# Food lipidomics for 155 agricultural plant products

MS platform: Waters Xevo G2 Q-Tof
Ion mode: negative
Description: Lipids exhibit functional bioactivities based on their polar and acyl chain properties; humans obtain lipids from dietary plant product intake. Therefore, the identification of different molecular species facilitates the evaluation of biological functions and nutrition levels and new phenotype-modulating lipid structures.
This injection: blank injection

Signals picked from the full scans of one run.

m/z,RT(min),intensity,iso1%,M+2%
769.437,12.15,8.5e1,-,-
122.039,12.15,1.5e2,-,-
322.712,12.16,3.8e2,-,-
197.806,12.16,3.2e2,-,-
146.970,12.16,1.7e2,-,-
187.941,12.16,2.9e2,-,-
137.033,12.16,2.4e2,-,-
734.462,12.17,1.4e2,-,-
182.836,12.17,1.1e2,-,-
694.450,12.18,1.3e2,-,-
669.459,12.19,2.2e2,-,-
324.717,12.19,2.5e2,-,-
122.035,12.19,1.6e2,-,-
758.467,12.20,1.0e2,-,-
167.877,12.20,1.9e2,-,-
106.041,12.20,1.4e2,-,-
731.435,12.20,1.0e2,-,-
146.967,12.20,1.9e2,-,-
694.464,12.20,1.7e2,-,-
673.498,12.21,1.4e2,-,-
107.025,12.21,1.2e2,-,-
320.713,12.21,2.9e2,-,-
134.032,12.21,1.5e2,-,-
144.881,12.22,3.3e2,-,-
137.040,12.22,1.3e2,-,-
693.446,12.22,3.6e2,-,-
696.478,12.22,1.7e2,-,-
169.873,12.22,1.1e2,-,-
697.492,12.22,8.8e1,-,-
195.801,12.23,1.5e2,-,-
134.038,12.23,9.8e1,-,-
197.807,12.24,2.8e2,-,-
142.883,12.24,2.7e2,-,-
430.634,12.25,1.2e2,-,-
182.832,12.26,1.6e2,-,-
219.845,12.26,2.9e2,-,-
119.945,12.27,2.4e2,-,-
731.422,12.27,8.7e1,-,-
127.048,12.27,2.7e2,-,-
181.939,12.27,1.6e2,-,-
123.060,12.28,1.5e2,-,-
142.878,12.28,2.2e2,-,-
195.808,12.28,3.3e2,-,-
124.053,12.28,2.6e2,-,-
187.935,12.30,2.5e2,-,-
670.448,12.30,1.2e2,-,-
322.713,12.30,3.2e2,-,-
195.816,12.30,1.8e2,-,-
669.447,12.31,2.6e2,-,-
130.041,12.31,1.4e2,-,-
673.487,12.31,1.8e2,-,-
121.041,12.31,1.4e2,-,-
758.440,12.31,1.2e2,-,-
148.053,12.32,1.7e2,-,-
219.851,12.32,1.5e2,-,-
123.055,12.32,1.9e2,-,-
125.034,12.32,1.4e2,-,-
134.036,12.33,2.8e2,-,-
201.955,12.33,1.5e2,-,-
286.762,12.33,1.0e2,-,-
142.880,12.33,2.4e2,-,-
696.469,12.33,1.8e2,-,-
694.459,12.33,1.7e2,-,-
324.717,12.33,2.0e2,-,-
120.057,12.33,9.4e1,-,-
320.717,12.34,3.8e2,-,-
322.717,12.34,2.8e2,-,-
672.488,12.34,3.8e2,-,-
187.945,12.35,1.5e2,-,-
216.905,12.35,3.7e2,-,-
182.837,12.35,2.0e2,-,-
139.007,12.35,1.8e2,-,-
130.993,12.36,8.8e1,-,-
127.050,12.36,2.6e2,-,-
197.808,12.36,2.2e2,-,-
756.443,12.36,1.2e2,-,-
144.881,12.37,3.3e2,-,-
148.047,12.37,1.7e2,-,-
136.052,12.38,1.5e2,-,-
324.710,12.38,1.3e2,-,-
130.041,12.38,1.2e2,-,-
106.040,12.38,2.0e2,-,-
181.936,12.38,1.9e2,-,-
231.930,12.38,1.0e2,-,-
221.839,12.38,2.6e2,-,-
318.721,12.38,2.2e2,-,-
139.004,12.38,2.2e2,-,-
122.038,12.38,8.6e1,-,-
112.987,12.39,2.0e2,-,-
110.035,12.39,1.6e2,-,-
138.023,12.39,3.0e2,-,-
146.879,12.39,9.6e1,-,-
693.447,12.40,3.4e2,48,-
199.810,12.40,2.7e2,-,-
120.056,12.40,9.4e1,-,-
119.947,12.40,2.7e2,-,-
162.840,12.40,1.6e2,-,-
492.110,12.40,1.0e2,-,-
672.447,12.40,9.3e1,-,-
697.483,12.40,1.3e2,-,-
130.990,12.42,1.1e2,-,-
144.880,12.42,3.2e2,-,-
142.883,12.42,3.0e2,-,-
123.057,12.42,2.0e2,-,-
197.805,12.43,1.4e2,-,-
195.810,12.43,3.2e2,-,-
324.715,12.44,1.7e2,-,-
139.002,12.44,9.6e1,-,-
111.010,12.44,8.9e1,-,-
322.716,12.45,3.0e2,-,-
146.969,12.45,2.4e2,-,-
670.453,12.45,1.4e2,-,-
107.023,12.45,9.5e1,-,-
780.434,12.45,8.5e1,-,-
144.876,12.45,1.5e2,-,-
231.933,12.45,1.2e2,-,-
110.034,12.45,9.2e1,-,-
672.455,12.46,3.0e2,-,-
187.941,12.46,2.4e2,-,-
694.450,12.46,1.6e2,-,-
146.965,12.46,2.8e2,-,-
693.456,12.46,2.6e2,-,-
194.081,12.46,1.6e2,-,-
673.475,12.46,1.3e2,-,-
492.109,12.47,1.8e2,-,-
123.054,12.47,1.5e2,-,-
182.835,12.47,1.5e2,-,-
122.036,12.47,1.0e2,-,-
197.807,12.47,3.5e2,-,-
150.065,12.47,1.2e2,-,-
320.722,12.48,2.8e2,-,-
137.036,12.48,1.1e2,-,-
257.818,12.48,1.2e2,-,-
139.008,12.50,1.5e2,-,-
123.057,12.50,1.2e2,-,-
694.453,12.50,1.8e2,-,-
318.719,12.51,1.4e2,-,-
673.464,12.51,1.0e2,-,-
322.715,12.51,3.6e2,-,-
134.037,12.51,1.6e2,-,-
756.452,12.51,1.4e2,-,-
179.055,12.52,1.6e2,-,-
221.838,12.52,1.8e2,-,-
130.994,12.52,1.7e2,-,-
160.845,12.52,1.2e2,-,-
136.054,12.53,1.9e2,-,-
142.881,12.54,2.5e2,-,-
219.843,12.54,2.1e2,-,-
141.937,12.54,9.7e1,-,-
696.468,12.54,2.6e2,-,-
694.442,12.54,1.7e2,-,-
199.808,12.56,2.4e2,-,-
430.630,12.56,2.7e2,-,-
216.909,12.56,2.3e2,-,-
148.050,12.56,1.7e2,-,-
142.883,12.57,3.0e2,-,-
691.427,12.58,9.9e1,-,-
428.634,12.59,1.1e2,-,-
106.041,12.59,3.3e2,-,-
485.282,12.59,1.1e2,-,-
221.842,12.60,2.1e2,-,-
187.865,12.60,1.5e2,-,-
231.926,12.60,1.5e2,-,-
432.633,12.60,9.2e1,-,-
697.477,12.60,2.0e2,-,-
672.467,12.60,3.8e2,-,-
219.846,12.62,3.6e2,-,-
181.940,12.62,1.3e2,-,-
137.033,12.62,9.3e1,-,-
146.962,12.63,3.7e2,-,-
123.054,12.63,1.9e2,-,-
195.814,12.63,9.5e1,-,-
142.883,12.63,3.3e2,-,-
673.475,12.63,2.2e2,-,-
137.009,12.63,1.6e2,-,-
694.459,12.63,1.4e2,-,-
134.036,12.64,1.6e2,-,-
110.041,12.64,1.3e2,-,-
322.713,12.65,3.9e2,-,-
121.040,12.65,1.7e2,-,-
219.850,12.65,1.5e2,-,-
669.453,12.65,3.1e2,-,-
197.808,12.65,2.8e2,-,-
113.000,12.66,3.1e2,-,-
216.909,12.66,2.4e2,-,-
139.008,12.66,2.2e2,-,-
187.940,12.66,2.2e2,-,-
697.483,12.66,1.8e2,-,-
121.029,12.66,1.4e2,-,-
144.880,12.68,2.6e2,-,-
699.489,12.68,1.7e2,-,-
734.453,12.68,1.1e2,-,-
320.715,12.68,4.0e2,-,-
174.953,12.68,2.4e2,-,-
142.884,12.69,2.1e2,-,-
123.056,12.70,3.0e2,-,-
694.470,12.70,2.9e2,-,-
148.046,12.70,2.4e2,-,-
221.843,12.70,1.9e2,-,-
696.476,12.70,1.7e2,-,-
124.045,12.70,2.9e2,-,-
167.879,12.70,2.0e2,-,-
199.802,12.70,1.2e2,-,-
120.056,12.71,1.7e2,-,-
133.041,12.71,1.2e2,-,-
150.069,12.71,1.0e2,-,-
696.467,12.72,2.2e2,-,-
110.039,12.72,1.9e2,-,-
756.447,12.72,1.1e2,-,-
324.713,12.72,2.0e2,-,-
169.876,12.72,1.4e2,-,-
137.009,12.73,2.9e2,-,-
144.882,12.73,2.6e2,-,-
199.808,12.73,9.7e1,-,-
694.448,12.73,1.8e2,-,-
187.943,12.73,1.6e2,-,-
697.466,12.74,3.1e2,-,-
106.043,12.74,2.2e2,-,-
697.476,12.75,2.6e2,-,-
673.466,12.75,1.5e2,-,-
197.805,12.75,1.7e2,-,-
769.407,12.75,1.1e2,-,-
146.963,12.75,2.6e2,-,-
148.047,12.75,2.4e2,-,-
199.805,12.76,1.6e2,-,-
255.822,12.76,2.3e2,-,-
106.040,12.77,3.5e2,-,-
160.840,12.77,2.7e2,-,-
144.881,12.77,2.6e2,-,-
769.432,12.77,1.2e2,-,-
197.807,12.78,3.7e2,-,-
791.417,12.78,2.6e2,-,-
670.459,12.78,2.0e2,-,-
130.036,12.79,1.8e2,-,-
136.049,12.79,1.5e2,-,-
144.884,12.80,2.1e2,-,-
693.442,12.80,3.6e2,-,-
124.050,12.80,2.1e2,-,-
148.052,12.80,1.7e2,-,-
195.807,12.81,1.7e2,-,-
694.447,12.82,1.8e2,-,-
182.839,12.82,1.7e2,-,-
134.037,12.82,1.3e2,-,-
672.461,12.82,3.9e2,-,-
320.712,12.82,3.2e2,-,-
106.041,12.82,3.2e2,-,-
123.058,12.82,1.9e2,-,-
322.715,12.83,3.3e2,-,-
696.461,12.83,2.6e2,-,-
107.022,12.83,1.7e2,-,-
698.485,12.83,1.5e2,-,-
697.473,12.84,3.8e2,-,-
221.839,12.85,3.0e2,-,-
134.031,12.85,2.9e2,-,-
739.445,12.85,1.1e2,-,-
132.866,12.85,1.1e2,-,-
187.858,12.85,3.2e2,-,-
673.475,12.85,2.3e2,-,-
670.447,12.85,2.0e2,-,-
305.935,12.85,1.0e2,-,-
146.966,12.85,2.2e2,-,-
189.854,12.85,2.2e2,-,-
106.040,12.86,1.6e2,-,-
121.041,12.86,3.1e2,-,-
142.882,12.87,3.0e2,-,-
672.471,12.87,2.8e2,-,-
252.998,12.87,1.3e2,-,-
146.878,12.89,1.4e2,-,-
124.049,12.90,1.5e2,-,-
322.714,12.91,3.8e2,-,-
164.832,12.91,3.5e2,-,-
167.877,12.91,1.5e2,-,-
160.843,12.92,3.8e2,-,-
320.715,12.92,3.8e2,-,-
106.042,12.92,3.6e2,-,-
219.843,12.92,1.2e2,-,-
304.911,12.92,3.5e2,-,-
130.965,12.92,2.7e2,-,-
669.452,12.92,2.4e2,-,-
693.450,12.93,2.9e2,-,-
134.034,12.94,2.4e2,-,-
124.052,12.95,1.4e2,-,-
146.963,12.95,2.7e2,-,-
318.720,12.95,1.4e2,-,-
671.474,12.96,3.8e2,-,-
182.837,12.96,1.8e2,-,-
132.867,12.96,2.1e2,-,-
182.923,12.96,3.5e2,-,-
219.842,12.96,1.9e2,-,-
670.452,12.97,1.1e2,-,-
123.051,12.97,2.3e2,-,-
136.862,12.98,1.8e2,-,-
203.939,12.98,1.1e2,-,-
146.963,12.99,2.9e2,-,-
320.891,12.99,1.8e2,-,-
167.879,12.99,1.1e2,-,-
318.712,12.99,1.5e2,-,-
197.892,13.00,1.4e2,-,-
136.910,13.01,1.9e2,-,-
188.974,13.01,2.9e2,-,-
320.885,13.01,2.2e2,-,-
219.844,13.01,2.1e2,-,-
228.984,13.02,2.1e2,-,-
126.881,13.02,1.3e2,-,-
172.869,13.02,1.9e2,-,-
318.937,13.02,1.4e2,-,-
318.718,13.02,1.3e2,-,-
182.837,13.03,2.4e2,-,-
672.477,13.03,1.3e2,-,-
363.950,13.04,9.1e1,-,-
102.949,13.04,2.8e2,-,-
146.943,13.04,2.7e2,-,-
128.879,13.04,1.3e2,-,-
132.868,13.04,2.2e2,-,-
142.879,13.04,1.7e2,-,-
144.880,13.04,1.4e2,-,-
136.862,13.05,2.0e2,-,-
180.904,13.05,2.9e2,-,-
276.739,13.05,2.4e2,-,-
137.011,13.05,1.9e2,-,-
106.039,13.05,9.8e1,-,-
189.862,13.06,2.3e2,-,-
146.963,13.06,2.3e2,-,-
206.972,13.06,3.8e2,-,-
106.041,13.06,2.4e2,-,-
143.865,13.06,1.4e2,-,-
124.050,13.06,1.5e2,-,-
107.024,13.07,1.4e2,-,-
210.948,13.07,3.9e2,-,-
146.937,13.07,3.3e2,-,-
226.901,13.07,9.0e1,-,-
126.885,13.08,1.3e2,-,-
182.955,13.08,1.0e2,-,-
170.873,13.08,2.0e2,-,-
318.723,13.09,1.6e2,-,-
187.862,13.09,2.4e2,-,-
142.884,13.09,2.0e2,-,-
693.432,13.09,1.3e2,-,-
137.012,13.09,2.2e2,-,-
228.974,13.10,1.6e2,-,-
130.965,13.10,2.6e2,-,-
203.941,13.10,1.6e2,-,-
221.847,13.11,2.3e2,-,-
166.906,13.11,1.7e2,-,-
132.869,13.11,3.7e2,-,-
669.459,13.12,1.2e2,-,-
276.733,13.12,2.4e2,-,-
184.918,13.12,1.6e2,-,-
322.714,13.13,3.3e2,-,-
142.888,13.13,1.1e2,-,-
102.949,13.14,1.8e2,-,-
134.036,13.14,2.0e2,-,-
162.841,13.14,2.3e2,-,-
276.738,13.14,1.7e2,-,-
109.043,13.15,4.0e2,-,-
210.892,13.15,1.4e2,-,-
146.879,13.15,1.8e2,-,-
141.865,13.15,1.2e2,-,-
168.905,13.16,1.5e2,-,-
146.962,13.16,2.2e2,-,-
184.922,13.17,2.9e2,-,-
256.953,13.17,1.3e2,-,-
141.870,13.17,1.2e2,-,-
210.948,13.17,2.9e2,-,-
190.928,13.17,1.9e2,-,-
123.057,13.17,1.4e2,-,-
228.973,13.18,1.9e2,-,-
189.858,13.18,1.3e2,-,-
228.981,13.18,3.4e2,-,-
148.048,13.18,2.5e2,-,-
304.912,13.18,2.2e2,-,-
276.743,13.18,2.0e2,-,-
188.976,13.18,9.8e1,-,-
107.026,13.18,9.8e1,-,-
671.457,13.19,1.9e2,-,-
130.962,13.19,2.3e2,-,-
178.976,13.19,1.9e2,-,-
102.947,13.20,2.2e2,-,-
136.862,13.21,3.9e2,-,-
320.725,13.21,2.0e2,-,-
210.895,13.21,1.9e2,-,-
123.053,13.21,1.4e2,-,-
280.819,13.22,2.5e2,-,-
224.953,13.22,1.6e2,-,-
130.967,13.22,1.2e2,-,-
341.054,13.22,2.0e2,-,-
139.900,13.22,1.0e2,-,-
160.844,13.23,1.9e2,-,-
106.041,13.23,3.6e2,-,-
162.840,13.23,2.0e2,-,-
124.056,13.23,1.0e2,-,-
146.939,13.24,2.6e2,-,-
130.043,13.24,1.1e2,-,-
112.924,13.24,8.8e1,-,-
278.737,13.24,3.2e2,-,-
166.907,13.25,3.4e2,-,-
210.944,13.25,2.8e2,-,-
146.936,13.25,2.7e2,-,-
278.820,13.26,1.7e2,-,-
234.764,13.26,2.6e2,-,-
